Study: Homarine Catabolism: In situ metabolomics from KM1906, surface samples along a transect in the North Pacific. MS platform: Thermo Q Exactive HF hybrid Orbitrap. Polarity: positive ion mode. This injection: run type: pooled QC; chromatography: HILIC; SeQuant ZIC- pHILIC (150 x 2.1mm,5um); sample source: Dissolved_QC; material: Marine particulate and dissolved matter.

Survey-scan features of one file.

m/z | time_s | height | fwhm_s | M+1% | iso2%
754.759 | 1073 | 6.8e4 | 8 | - | -
592.836 | 1073 | 4.2e4 | 11 | - | -
91.042 | 1073 | 4.2e4 | 259 | - | -
562.720 | 1073 | 3.2e4 | 12 | - | -
86.097 | 1073 | 3.1e4 | 9 | - | -
325.885 | 1073 | 2.9e4 | 21 | - | -
591.810 | 1073 | 2.5e4 | 9 | - | -
531.886 | 1073 | 2.4e4 | 10 | - | -
303.903 | 1073 | 2.1e4 | 22 | - | -
517.862 | 1073 | 2.1e4 | 18 | - | -
105.034 | 1073 | 2.0e4 | 76 | - | -
400.900 | 1073 | 1.8e4 | 19 | - | -
239.128 | 1073 | 1.8e4 | 151 | - | -
216.160 | 1073 | 1.7e4 | 70 | - | -
285.964 | 1074 | 8.8e4 | 18 | - | -
97.040 | 1074 | 7.4e4 | 30 | - | -
96.056 | 1074 | 7.2e4 | 12 | - | -
798.722 | 1074 | 6.8e4 | 9 | - | -
597.792 | 1074 | 6.4e4 | 9 | 21 | -
298.959 | 1074 | 5.8e4 | 12 | - | -
771.785 | 1074 | 5.6e4 | 9 | - | -
120.056 | 1074 | 5.5e4 | 9 | - | -
547.846 | 1074 | 4.9e4 | 13 | - | -
569.828 | 1074 | 4.1e4 | 14 | - | -
803.677 | 1074 | 4.1e4 | 10 | - | -
69.045 | 1074 | 3.9e4 | 14 | - | -
516.864 | 1074 | 3.6e4 | 11 | - | -
759.714 | 1074 | 3.1e4 | 8 | - | -
107.061 | 1074 | 2.8e4 | 5 | - | -
576.806 | 1074 | 2.7e4 | 11 | - | -
97.051 | 1074 | 2.3e4 | 6 | - | -
125.082 | 1074 | 2.2e4 | 57 | - | -
84.058 | 1074 | 2.1e4 | 96 | - | -
403.874 | 1074 | 2.0e4 | 20 | - | -
574.826 | 1074 | 2.0e4 | 9 | - | -
276.964 | 1074 | 1.9e4 | 11 | - | -
106.066 | 1074 | 1.9e4 | 6 | - | -
404.871 | 1074 | 1.8e4 | 24 | - | -
144.081 | 1074 | 1.7e4 | 22 | - | -
108.056 | 1074 | 1.6e4 | 15 | - | -
255.116 | 1074 | 1.6e4 | 16 | - | -
213.078 | 1074 | 1.6e4 | 14 | - | -
261.144 | 1074 | 1.6e4 | 32 | - | -
213.281 | 1074 | 1.6e4 | 33 | - | -
100.051 | 1074 | 1.5e4 | 125 | - | -
252.144 | 1074 | 1.4e4 | 7 | - | -
781.695 | 1075 | 6.1e4 | 10 | - | -
602.747 | 1075 | 4.6e4 | 13 | - | -
788.811 | 1075 | 4.3e4 | 9 | - | -
535.781 | 1075 | 3.3e4 | 12 | - | -
123.056 | 1075 | 3.3e4 | 14 | - | -
808.632 | 1075 | 3.0e4 | 12 | - | -
352.937 | 1075 | 2.9e4 | 16 | - | -
581.761 | 1075 | 2.7e4 | 15 | - | -
195.088 | 1075 | 2.1e4 | 57 | - | -
439.884 | 1075 | 2.1e4 | 12 | - | -
108.045 | 1075 | 1.8e4 | 31 | - | -
172.097 | 1075 | 1.8e4 | 27 | - | -
584.702 | 1075 | 1.5e4 | 12 | - | -
189.114 | 1075 | 1.5e4 | 29 | - | -
568.734 | 1076 | 8.0e4 | 17 | - | -
793.766 | 1076 | 7.1e4 | 9 | - | -
159.022 | 1076 | 3.5e4 | 10 | - | -
70.041 | 1076 | 3.2e4 | 8 | - | -
603.743 | 1076 | 3.1e4 | 10 | - | -
590.715 | 1076 | 2.8e4 | 18 | - | -
521.819 | 1076 | 2.6e4 | 12 | - | -
337.890 | 1076 | 2.3e4 | 14 | - | -
764.669 | 1076 | 2.1e4 | 11 | - | -
142.996 | 1076 | 1.8e4 | 63 | - | -
211.062 | 1076 | 1.7e4 | 8 | - | -
619.774 | 1076 | 1.7e4 | 13 | - | -
210.197 | 1076 | 1.6e4 | 26 | - | -
115.123 | 1077 | 8.9e4 | 82 | - | -
278.862 | 1077 | 6.8e4 | 19 | - | -
319.880 | 1077 | 5.1e4 | 17 | - | -
624.729 | 1077 | 4.0e4 | 16 | - | -
495.849 | 1077 | 2.8e4 | 8 | - | -
258.930 | 1077 | 2.5e4 | 17 | - | -
540.740 | 1077 | 2.2e4 | 11 | - | -
122.060 | 1077 | 1.9e4 | 20 | - | -
124.041 | 1077 | 1.7e4 | 22 | - | -
229.199 | 1077 | 1.7e4 | 7 | - | -
121.102 | 1077 | 1.6e4 | 22 | - | -
174.113 | 1077 | 1.6e4 | 76 | - | -
136.076 | 1077 | 1.5e4 | 55 | - | -
557.762 | 1077 | 1.5e4 | 11 | - | -
300.844 | 1078 | 7.2e4 | 20 | - | -
341.862 | 1078 | 5.3e4 | 19 | - | -
423.915 | 1078 | 3.0e4 | 17 | - | -
357.892 | 1078 | 2.7e4 | 21 | - | -
579.780 | 1078 | 2.3e4 | 11 | - | -
249.185 | 1078 | 1.5e4 | 19 | - | -
830.614 | 1078 | 1.5e4 | 9 | - | -
500.805 | 1079 | 2.1e4 | 15 | - | -
228.105 | 1079 | 1.9e4 | 34 | - | -
420.332 | 1079 | 1.8e4 | 44 | - | -
127.087 | 1079 | 1.7e4 | 67 | - | -
344.808 | 1079 | 1.6e4 | 14 | - | -
384.830 | 1080 | 4.7e4 | 12 | - | -
363.844 | 1080 | 3.7e4 | 14 | - | -
322.826 | 1080 | 3.6e4 | 22 | - | -
385.924 | 1080 | 2.2e4 | 18 | - | -
359.872 | 1080 | 2.0e4 | 16 | - | -
188.128 | 1080 | 1.8e4 | 158 | - | -
362.812 | 1080 | 1.8e4 | 12 | - | -
84.045 | 1080 | 1.6e4 | 10 | - | -
178.123 | 1080 | 1.5e4 | 26 | - | -
212.165 | 1081 | 2.4e4 | 90 | - | -
117.103 | 1081 | 2.2e4 | 67 | - | -
490.894 | 1081 | 1.9e4 | 19 | - | -
425.856 | 1082 | 2.0e4 | 23 | - | -
368.827 | 1082 | 1.8e4 | 13 | - | -
230.175 | 1082 | 1.8e4 | 66 | - | -
137.082 | 1082 | 3.1e4 | 31 | - | -
206.140 | 1082 | 1.9e4 | 35 | - | -
97.051 | 1082 | 1.6e4 | 17 | - | -
143.011 | 1082 | 1.5e4 | 6 | - | -
369.861 | 1083 | 2.9e4 | 16 | - | -
480.818 | 1083 | 2.5e4 | 25 | - | -
662.769 | 1083 | 2.4e4 | 17 | - | -
182.024 | 1083 | 1.5e4 | 9 | - | -
289.249 | 1083 | 1.5e4 | 24 | - | -
340.349 | 1084 | 1.5e4 | 14 | - | -
85.077 | 1086 | 4.4e4 | 8 | - | -
103.087 | 1086 | 2.5e4 | 6 | - | -
462.147 | 1087 | 1.6e4 | 62 | - | -
130.958 | 1087 | 1.5e4 | 13 | - | -
73.077 | 1089 | 1.7e4 | 71 | - | -
397.916 | 1090 | 3.5e4 | 107 | - | -
175.054 | 1090 | 1.6e4 | 35 | - | -
156.077 | 1090 | 1.6e4 | 18 | - | -
239.932 | 1090 | 1.5e4 | 21 | - | -
202.144 | 1090 | 1.5e4 | 11 | - | -
136.950 | 1091 | 4.7e4 | 13 | - | -
469.939 | 1091 | 3.3e4 | 91 | - | -
334.090 | 1091 | 1.5e4 | 16 | - | -
124.041 | 1092 | 2.0e4 | 25 | - | -
135.067 | 1092 | 1.9e4 | 50 | - | -
346.982 | 1095 | 1.6e4 | 29 | - | -
157.123 | 1095 | 1.5e4 | 28 | - | -
143.011 | 1098 | 1.6e4 | 92 | - | -
384.403 | 1098 | 1.5e4 | 17 | - | -
339.904 | 1099 | 2.0e4 | 10 | - | -
399.846 | 1099 | 1.7e4 | 13 | - | -
430.783 | 1099 | 1.7e4 | 14 | - | -
421.828 | 1099 | 1.7e4 | 9 | - | -
420.832 | 1101 | 2.2e4 | 13 | - | -
212.212 | 1101 | 2.1e4 | 192 | - | -
442.814 | 1102 | 2.8e4 | 15 | - | -
462.855 | 1102 | 2.5e4 | 11 | - | -
415.877 | 1102 | 1.7e4 | 14 | - | -
416.873 | 1102 | 1.5e4 | 6 | - | -
408.801 | 1103 | 4.0e4 | 13 | - | -
387.913 | 1103 | 2.6e4 | 11 | - | -
484.836 | 1103 | 2.3e4 | 10 | - | -
464.796 | 1103 | 2.0e4 | 17 | - | -
276.921 | 1103 | 1.5e4 | 11 | - | -
172.097 | 1105 | 1.5e4 | 35 | - | -
93.041 | 1107 | 1.6e4 | 41 | - | -
165.068 | 1107 | 1.5e4 | 28 | - | -
390.965 | 1109 | 2.2e4 | 89 | - | -
124.041 | 1109 | 2.2e4 | 16 | - | -
158.118 | 1109 | 1.6e4 | 12 | - | -
195.088 | 1110 | 1.8e4 | 14 | - | -
170.154 | 1110 | 1.5e4 | 26 | - | -
475.894 | 1113 | 2.1e4 | 58 | - | -
175.119 | 1114 | 4.5e4 | 28 | - | -
82.014 | 1115 | 1.5e4 | 12 | - | -
457.880 | 1115 | 2.5e4 | 51 | - | -
477.869 | 1115 | 1.6e4 | 30 | - | -
173.081 | 1115 | 1.4e4 | 44 | - | -
474.894 | 1116 | 5.4e4 | 152 | - | -
227.543 | 1116 | 1.8e4 | 55 | - | -
473.898 | 1116 | 1.8e4 | 89 | - | -
322.910 | 1117 | 6.9e4 | 216 | - | -
478.866 | 1117 | 4.6e4 | 141 | - | -
300.928 | 1117 | 1.9e4 | 65 | - | -
111.117 | 1118 | 1.4e4 | 14 | - | -
391.961 | 1120 | 8.0e4 | 124 | - | -
401.888 | 1120 | 4.9e4 | 101 | - | -
456.883 | 1120 | 2.1e4 | 39 | - | -
373.948 | 1120 | 1.5e4 | 16 | - | -
399.891 | 1121 | 5.1e4 | 169 | - | -
313.984 | 1121 | 2.4e4 | 96 | - | -
215.164 | 1121 | 1.7e4 | 26 | - | -
93.070 | 1121 | 1.6e4 | 111 | - | -
338.870 | 1123 | 2.2e4 | 165 | - | -
506.853 | 1123 | 1.8e4 | 141 | - | -
127.112 | 1123 | 1.4e4 | 45 | - | -
234.077 | 1124 | 6.7e4 | 196 | - | -
136.062 | 1124 | 2.4e4 | 26 | - | -
71.050 | 1124 | 1.6e4 | 59 | - | -
85.052 | 1125 | 5.1e4 | 14 | - | -
96.056 | 1125 | 4.6e4 | 21 | - | -
137.057 | 1125 | 4.3e4 | 4 | - | -
77.039 | 1125 | 3.9e4 | 72 | - | -
159.022 | 1125 | 3.4e4 | 4 | - | -
123.056 | 1125 | 3.4e4 | 13 | - | -
69.045 | 1125 | 3.0e4 | 24 | - | -
